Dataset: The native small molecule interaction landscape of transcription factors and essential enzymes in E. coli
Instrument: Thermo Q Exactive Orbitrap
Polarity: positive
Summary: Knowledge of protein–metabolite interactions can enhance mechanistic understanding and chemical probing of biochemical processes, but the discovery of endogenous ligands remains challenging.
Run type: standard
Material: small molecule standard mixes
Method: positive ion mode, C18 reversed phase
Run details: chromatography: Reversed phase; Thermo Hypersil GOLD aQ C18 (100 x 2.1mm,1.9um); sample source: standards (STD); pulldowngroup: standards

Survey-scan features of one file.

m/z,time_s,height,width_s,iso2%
205.016,145,4.3e4,5,-
300.979,145,4.2e4,5,-
250.985,145,4.2e4,6,-
294.987,145,4.1e4,5,-
454.957,145,3.9e4,4,-
414.980,145,3.8e4,5,-
390.964,145,3.6e4,6,-
217.988,145,3.3e4,6,-
432.952,145,3.3e4,4,-
314.006,145,3.3e4,5,-
348.070,145,3.3e4,7,-
400.964,145,3.3e4,4,-
268.951,145,3.2e4,4,-
201.865,145,3.0e4,16,-
174.969,145,3.0e4,4,-
188.985,145,3.0e4,8,-
198.969,145,2.9e4,5,-
166.159,145,2.8e4,8,-
333.048,145,2.7e4,4,-
218.959,145,2.6e4,7,-
358.935,145,2.5e4,13,-
325.023,145,2.4e4,4,-
318.792,145,2.1e4,7,-
441.905,145,1.9e4,5,-
295.985,146,3.9e4,6,-
366.991,146,3.3e4,5,-
199.169,146,1.8e4,43,-
153.055,147,1.8e5,5,-
403.069,147,1.3e5,3,-
262.144,147,3.9e4,8,-
195.060,147,3.8e4,6,-
542.755,147,3.1e4,63,-
435.812,147,3.0e4,141,-
261.055,148,2.8e5,4,-
229.039,148,2.7e5,3,-
205.065,148,2.5e5,5,-
262.014,148,2.3e5,3,-
247.011,148,1.9e5,4,-
243.016,148,1.7e5,4,-
276.029,148,1.7e5,4,-
340.260,148,1.6e5,6,-
323.025,148,1.6e5,4,-
286.014,148,1.5e5,4,-
258.019,148,1.5e5,5,-
233.060,148,1.2e5,5,-
247.049,148,1.2e5,4,-
244.014,148,1.1e5,4,-
388.254,148,5.1e4,5,-
371.228,148,4.6e4,11,-
213.061,148,4.5e4,4,-
280.154,149,2.1e5,5,-
171.102,149,1.0e5,20,-
174.460,150,3.2e4,37,-
281.027,151,1.8e5,7,-
425.074,151,1.4e5,4,-
419.083,151,1.4e5,4,-
420.071,151,1.3e5,4,-
416.077,151,1.3e5,4,-
357.063,151,1.1e5,5,-
305.091,151,4.4e4,6,-
387.956,151,3.9e4,6,-
278.999,151,3.7e4,5,-
245.060,151,3.1e4,7,-
309.980,151,2.8e4,6,-
172.989,151,2.4e4,10,-
573.094,152,2.7e5,4,-
237.006,152,2.6e5,6,-
620.085,152,2.6e5,4,-
404.957,152,2.6e5,5,-
260.035,152,2.5e5,6,-
245.031,152,2.2e5,8,-
232.014,152,2.1e5,6,-
291.019,152,2.0e5,5,-
309.058,152,2.0e5,6,-
519.175,152,2.0e5,4,-
277.042,152,1.8e5,6,-
299.057,152,1.8e5,4,-
232.003,152,1.8e5,6,-
399.076,152,1.8e5,4,-
334.017,152,1.8e5,5,-
260.008,152,1.7e5,5,-
423.126,152,1.7e5,4,-
244.023,152,1.7e5,5,-
435.053,152,1.6e5,5,30
299.037,152,1.6e5,7,-
324.032,152,1.5e5,5,-
242.024,152,1.4e5,4,-
173.039,152,1.4e5,5,-
383.081,152,1.4e5,4,-
278.045,152,1.4e5,5,-
368.077,152,1.4e5,4,-
292.017,152,1.4e5,5,-
255.080,152,1.3e5,4,-
199.018,152,1.3e5,4,-
488.006,152,1.3e5,4,-
256.003,152,1.3e5,4,-
597.075,152,1.3e5,4,-
283.059,152,1.3e5,4,-
397.056,152,1.3e5,4,-
217.029,152,1.3e5,5,-
418.973,152,1.2e5,5,-
229.056,152,1.1e5,5,-
489.014,152,1.1e5,4,-
177.070,152,1.1e5,5,-
516.002,152,1.1e5,7,-
243.117,152,1.1e5,4,-
297.010,152,1.1e5,5,-
401.933,152,1.1e5,8,-
321.063,152,1.0e5,4,-
410.042,152,1.0e5,4,-
267.054,152,9.7e4,5,-
501.014,152,9.7e4,4,-
268.053,152,9.5e4,5,-
495.988,152,9.3e4,5,-
492.037,152,9.3e4,5,-
469.027,152,9.1e4,4,-
272.019,152,9.0e4,5,-
362.946,152,8.9e4,7,-
363.094,152,8.7e4,4,-
499.938,152,8.6e4,4,-
445.995,152,8.6e4,4,-
281.063,152,8.5e4,5,-
211.044,152,8.4e4,4,-
189.021,152,8.3e4,5,-
459.026,152,8.3e4,5,-
263.070,152,8.2e4,5,-
267.037,152,8.2e4,5,-
477.014,152,8.1e4,4,-
184.989,152,8.0e4,5,-
588.070,152,7.9e4,4,-
250.024,152,7.7e4,5,-
449.069,152,7.7e4,5,-
187.054,152,7.3e4,5,-
476.056,152,7.1e4,4,-
316.060,152,7.1e4,4,-
408.988,152,6.9e4,5,-
236.009,152,6.8e4,5,-
218.995,152,6.7e4,7,-
255.017,152,6.6e4,5,-
462.974,152,6.3e4,4,-
175.096,152,6.2e4,6,-
179.066,152,5.8e4,6,-
189.006,152,5.6e4,8,-
501.936,152,5.6e4,4,-
215.076,152,5.5e4,5,-
361.058,152,5.4e4,4,-
468.967,152,5.4e4,4,-
434.044,152,5.0e4,5,-
474.002,152,5.0e4,4,-
239.004,152,4.9e4,5,-
262.033,152,4.8e4,5,-
506.017,152,4.8e4,4,-
180.054,152,4.8e4,4,-
386.946,152,4.8e4,4,-
219.071,152,4.7e4,6,-
249.064,152,4.7e4,5,-
513.030,152,4.7e4,5,-
189.034,152,4.7e4,5,-
360.967,152,4.7e4,6,-
201.061,152,4.7e4,5,-
338.012,152,4.7e4,5,-
171.010,152,4.6e4,5,-
166.088,152,4.6e4,5,-
213.034,152,4.6e4,6,-
463.973,152,4.4e4,4,-
376.926,152,4.4e4,5,-
225.060,152,4.3e4,6,-
473.003,152,4.3e4,5,-
448.998,152,4.3e4,5,-
273.030,152,4.1e4,5,-
453.018,152,4.0e4,4,-
388.966,152,3.9e4,6,-
156.994,152,3.7e4,4,-
201.034,152,3.6e4,5,-
467.033,152,3.6e4,4,-
286.035,152,3.5e4,4,-
481.972,152,3.5e4,4,-
296.012,152,3.4e4,5,-
237.037,152,3.3e4,5,-
361.988,152,3.3e4,6,-
318.057,152,3.2e4,5,-
331.048,152,3.0e4,8,-
196.990,152,2.5e4,6,-
453.860,152,2.5e4,83,-
295.042,152,2.4e4,6,-
164.967,152,2.2e4,9,-
332.936,152,2.2e4,5,-
320.985,153,9.7e4,8,-
354.959,153,5.8e4,7,-
275.057,153,3.6e4,5,-
368.307,153,2.9e4,75,-
248.982,153,2.6e4,6,-
241.107,153,2.3e4,8,-
681.922,153,2.3e4,6,-
255.047,153,2.3e4,6,-
375.975,153,2.2e4,6,-
377.970,154,9.4e4,8,-
391.949,154,6.0e4,8,-
335.001,154,5.6e4,7,-
150.091,154,4.7e4,4,-
381.920,154,4.5e4,9,-
398.962,154,3.5e4,8,-
368.913,155,5.4e4,9,-
344.958,155,4.5e4,9,-
197.081,155,2.2e4,35,-
213.959,155,1.6e4,33,-
432.281,156,6.7e4,4,-
325.037,156,4.5e4,14,-
267.897,156,2.8e4,17,-
324.877,156,1.9e4,14,-
241.955,156,1.7e4,41,-
198.957,156,1.6e4,32,-
161.010,156,1.6e4,30,-
207.102,157,8.2e4,4,-
225.113,157,7.4e4,8,-
271.027,157,4.4e4,4,-
163.112,157,3.0e4,4,-
155.070,157,2.9e4,8,-
247.094,157,2.2e4,4,-
234.952,157,2.0e4,37,-
246.932,157,1.8e4,58,-
192.962,157,1.7e4,60,-
371.101,157,1.5e4,14,-
248.968,158,3.7e4,49,-
205.012,158,3.0e4,54,-
286.144,158,2.5e4,4,-
194.962,158,2.1e4,53,-
276.874,158,2.0e4,29,-
224.928,159,4.3e4,33,-
231.970,159,4.3e4,46,-
195.066,159,3.0e4,24,-
193.050,159,2.8e4,18,-
302.176,159,2.8e4,4,-
285.863,159,2.6e4,18,-
273.095,159,2.5e4,12,-
208.884,159,2.5e4,55,-
195.960,159,2.4e4,33,-
268.934,159,2.3e4,38,-
560.766,159,2.0e4,26,-
274.165,159,1.9e4,10,-
341.916,159,1.6e4,13,-
185.042,159,1.5e4,40,-
218.154,160,1.3e5,7,-
273.006,160,1.0e5,4,-
272.855,160,3.7e4,16,-
295.929,160,3.0e4,65,-
251.951,160,2.3e4,43,-
292.155,160,2.1e4,4,-
262.983,160,1.9e4,53,-
287.058,160,1.9e4,9,-
286.871,160,1.7e4,13,-
326.893,160,1.7e4,37,-
281.912,162,9.8e4,40,-
238.943,162,5.9e4,49,-
476.308,162,4.5e4,4,-
179.030,162,3.7e4,54,-
208.097,162,3.3e4,4,-
309.908,162,2.9e4,75,-
295.892,162,2.6e4,37,-
186.928,162,2.5e4,73,-
302.905,162,2.3e4,41,-
172.133,162,2.0e4,8,-
459.281,162,1.9e4,4,-
274.898,162,1.9e4,41,-
240.939,162,1.7e4,39,-
268.905,162,1.7e4,37,-
296.900,162,1.6e4,12,-
226.123,163,2.4e5,6,-
282.884,163,8.4e4,33,-
253.086,163,3.2e4,8,-
222.000,163,3.1e4,81,-
278.176,163,2.2e4,4,-
248.901,163,2.0e4,59,-
286.202,164,1.8e4,4,-
284.186,164,1.8e4,6,-
234.113,165,2.6e4,9,-
189.978,166,2.4e4,80,-
520.334,167,4.2e4,4,-
271.097,167,2.5e4,7,-
182.065,167,2.4e4,55,-
169.046,168,3.2e4,51,-
328.139,168,2.0e4,8,-
197.118,169,9.2e4,6,-
213.074,169,6.7e4,6,-
287.132,169,6.0e4,6,-
218.995,169,4.7e4,7,-
291.017,169,2.9e4,7,-
223.981,169,1.7e4,59,-
181.086,170,1.6e5,6,-
179.071,170,6.1e4,7,-
401.158,170,6.1e4,6,-
315.123,170,4.7e4,6,-
301.107,170,4.6e4,4,-
314.212,170,3.8e4,4,-
157.086,170,2.6e4,7,-
182.977,170,2.3e4,60,-
334.036,170,2.2e4,32,-
280.004,172,2.6e5,4,-
256.967,172,2.4e5,4,-
220.990,172,2.2e5,4,-
275.040,172,1.9e5,4,-
255.045,172,1.8e5,4,-
386.045,172,1.7e5,4,-
178.979,172,1.7e5,4,-
299.004,172,1.7e5,4,-
270.019,172,1.4e5,4,-
227.050,172,1.4e5,4,-
189.052,172,1.3e5,4,-
265.988,172,1.3e5,4,-
423.074,172,1.3e5,4,-
223.028,172,1.2e5,4,-
319.043,172,1.2e5,4,-
305.027,172,1.0e5,4,-
294.019,172,9.4e4,4,-
241.039,172,9.0e4,6,-
242.996,172,8.9e4,4,-
283.998,172,8.7e4,4,-
251.023,172,8.7e4,4,-
265.000,172,8.7e4,4,-
393.113,172,6.9e4,4,-
269.060,172,6.5e4,4,-
265.998,172,6.5e4,6,-
257.011,172,6.5e4,8,-
192.995,172,6.4e4,4,-
383.923,172,6.2e4,6,-
255.081,172,5.9e4,4,-
258.963,172,5.7e4,6,-
237.005,172,5.6e4,4,-
354.970,172,5.6e4,4,-
181.044,172,5.4e4,4,-
196.990,172,4.5e4,4,-
284.035,172,4.5e4,6,-
256.003,172,4.5e4,4,-
287.053,172,4.3e4,4,-
194.974,172,4.3e4,4,-
198.969,172,4.2e4,4,-
299.088,172,4.2e4,4,-
253.988,172,4.1e4,4,-
205.017,172,4.0e4,7,-
222.990,172,3.8e4,4,-
252.008,172,3.8e4,4,-
248.985,172,3.7e4,4,-
564.360,172,3.4e4,4,-
397.939,172,3.3e4,4,-
338.925,172,3.2e4,6,-
322.952,172,3.2e4,88,-
407.102,172,3.1e4,6,-
285.072,172,3.1e4,4,-
150.063,172,3.0e4,4,-
422.066,172,3.0e4,4,-
374.902,172,2.9e4,6,-
269.034,172,2.9e4,4,-
180.995,172,2.8e4,4,-
202.979,172,2.8e4,4,-
373.894,172,2.7e4,4,-
235.045,172,2.7e4,4,-
271.028,172,2.6e4,8,-
366.921,172,2.5e4,6,-
214.956,172,2.5e4,4,-
212.985,172,2.4e4,6,-
384.931,172,2.4e4,7,-
394.322,172,2.3e4,69,-
266.024,172,2.3e4,4,-
301.032,172,2.3e4,4,-
208.990,172,2.3e4,10,-
270.991,172,2.2e4,4,-
281.012,172,2.2e4,7,-
298.014,172,2.0e4,4,-
404.952,172,2.0e4,4,-
251.001,172,1.9e4,9,-
326.974,172,1.8e4,4,-
347.056,172,1.7e4,6,-
251.128,173,1.1e5,7,-
227.111,173,3.0e4,16,-
223.097,173,2.7e4,18,-
193.123,173,2.1e4,26,-
240.139,174,6.7e4,7,-
231.087,174,4.3e4,4,-
323.058,174,3.6e4,4,-
225.139,175,1.4e5,4,-
195.081,175,7.6e4,6,-
221.048,175,6.4e4,4,-
306.243,175,5.3e4,6,-
220.040,175,4.7e4,6,-
238.050,175,4.4e4,4,-
223.076,175,3.9e4,8,-
224.035,175,3.4e4,4,-
189.021,175,3.2e4,4,-
205.066,175,3.2e4,6,-
209.096,175,2.6e4,4,-
221.011,175,2.5e4,6,-
240.988,176,2.7e4,34,-
305.055,176,2.4e4,21,-
287.058,176,2.0e4,17,-
384.151,177,2.2e5,4,-
285.061,177,1.9e5,4,-
389.106,177,1.8e5,4,-
331.103,177,1.1e5,4,-
393.049,177,5.0e4,4,-
303.072,177,4.3e4,4,-
